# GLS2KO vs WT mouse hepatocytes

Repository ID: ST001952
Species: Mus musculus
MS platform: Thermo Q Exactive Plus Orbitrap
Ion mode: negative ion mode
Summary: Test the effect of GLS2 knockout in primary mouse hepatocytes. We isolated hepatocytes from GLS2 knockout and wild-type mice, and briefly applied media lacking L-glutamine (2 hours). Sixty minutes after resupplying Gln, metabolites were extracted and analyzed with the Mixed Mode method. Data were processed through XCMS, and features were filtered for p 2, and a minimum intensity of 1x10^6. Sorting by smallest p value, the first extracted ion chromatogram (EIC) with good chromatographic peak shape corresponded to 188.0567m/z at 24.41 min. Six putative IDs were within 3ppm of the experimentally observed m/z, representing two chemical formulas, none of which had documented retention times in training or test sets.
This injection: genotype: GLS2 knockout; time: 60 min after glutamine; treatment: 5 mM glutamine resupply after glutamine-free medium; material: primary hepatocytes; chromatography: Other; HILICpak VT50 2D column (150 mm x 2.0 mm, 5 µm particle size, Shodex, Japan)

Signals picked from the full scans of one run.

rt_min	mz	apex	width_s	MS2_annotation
0.28	127.0512	2.9e5	4
0.36	127.0510	3.3e5	4
0.49	174.0772	1.8e6	93	C7H12NO4-
0.53	126.7587	4.7e5	3
0.55	127.0510	3.8e5	5
0.61	68.0142	3.3e5	71
0.78	327.9068	7.8e5	80
0.80	126.7586	3.5e5	14
0.81	127.0514	3.2e5	10
0.84	127.0511	5.0e5	14
0.86	126.7587	3.8e5	7
1.14	126.7590	3.2e5	6
1.21	126.7587	6.3e5	8
1.21	127.0509	3.9e5	10
1.27	68.0142	2.7e5	23
1.34	126.7584	6.6e5	4
1.37	126.9050	1.5e8	5
1.37	98.9491	1.2e7	6
1.37	100.9461	3.7e6	7
1.38	850.5661	1.0e6	7
1.41	826.5640	8.3e5	6
1.43	802.5646	2.8e6	8	C42H80NO8P [M+HCOO]-
1.44	127.0516	4.6e5	5
1.45	75.0087	4.9e6	94
1.45	160.0615	5.6e5	10	C6H10NO4-
1.45	144.0666	3.8e5	27	C6H10NO3-
1.45	165.0193	3.8e5	11
1.45	119.0350	3.5e5	10
1.45	72.9931	3.5e5	11
1.48	127.0511	5.1e5	3
1.48	126.7586	4.9e5	4
1.50	190.8848	3.0e5	12
1.53	380.7145	1.2e6	6
1.54	762.5133	2.9e5	4
1.56	172.0980	1.1e6	96	C8H14NO3-
1.56	540.3302	7.8e5	4
1.57	182.9887	5.9e5	3	C3HF6O2-
1.57	194.8925	4.3e5	4
1.59	128.9595	1.5e7	4
1.59	280.9083	2.3e6	3
1.59	364.8701	8.4e5	3
1.59	432.8575	7.7e5	3
1.60	264.9343	6.5e6	3
1.60	348.8961	2.5e6	3
1.60	484.8707	1.9e6	3
1.60	196.9470	1.9e6	3
1.60	416.8836	1.9e6	3
1.60	500.8444	8.0e5	3
1.60	568.8331	6.9e5	3
1.60	636.8220	5.3e5	3
1.60	704.8103	3.7e5	3
1.61	112.9856	1.3e8	16
1.61	332.9221	6.6e6	4
1.61	400.9097	5.4e6	4
1.61	468.8969	5.4e6	7
1.61	552.8573	1.6e6	3
1.61	620.8481	1.2e6	3
1.61	688.8365	8.6e5	3
1.61	756.8253	6.3e5	3
1.61	824.8115	4.8e5	4
1.61	772.7991	2.9e5	3
1.63	180.9731	1.5e7	14
1.63	536.8836	3.8e6	8
1.63	604.8721	2.2e6	8
1.63	672.8605	1.4e6	8
1.63	740.8491	9.7e5	8
1.63	808.8380	6.7e5	8
1.63	876.8263	4.0e5	8
1.67	248.9605	3.2e7	13
1.67	316.9482	2.5e7	12
1.67	384.9358	1.5e7	11
1.67	452.9231	1.2e7	10
1.67	588.8983	5.9e6	8
1.67	112.8626	8.8e5	8
1.67	766.8585	4.0e5	8
1.67	732.8626	3.9e5	8
1.68	520.9099	8.3e6	9
1.68	656.8870	3.0e6	8
1.68	724.8755	2.2e6	8
1.68	792.8642	1.5e6	8
1.68	860.8529	6.6e5	7
1.68	758.8714	4.5e5	6
1.68	928.8384	4.2e5	6
1.68	690.8828	3.2e5	8
1.68	826.8576	3.1e5	7
1.68	834.8442	3.0e5	8
1.70	800.8514	3.3e5	8
1.73	113.1084	9.7e5	8
1.83	112.8628	4.7e5	10
1.96	112.8627	3.5e5	3
1.99	113.1085	5.2e5	5
1.99	112.8627	5.0e5	3
1.99	552.8574	3.1e5	16
2.03	484.8708	3.2e5	19
2.05	416.8837	2.7e5	18
2.14	194.8925	5.4e6	13
2.14	380.7145	4.0e6	16
2.14	276.7993	1.8e6	10
2.14	75.0088	1.1e6	27
2.14	262.8798	8.0e5	10
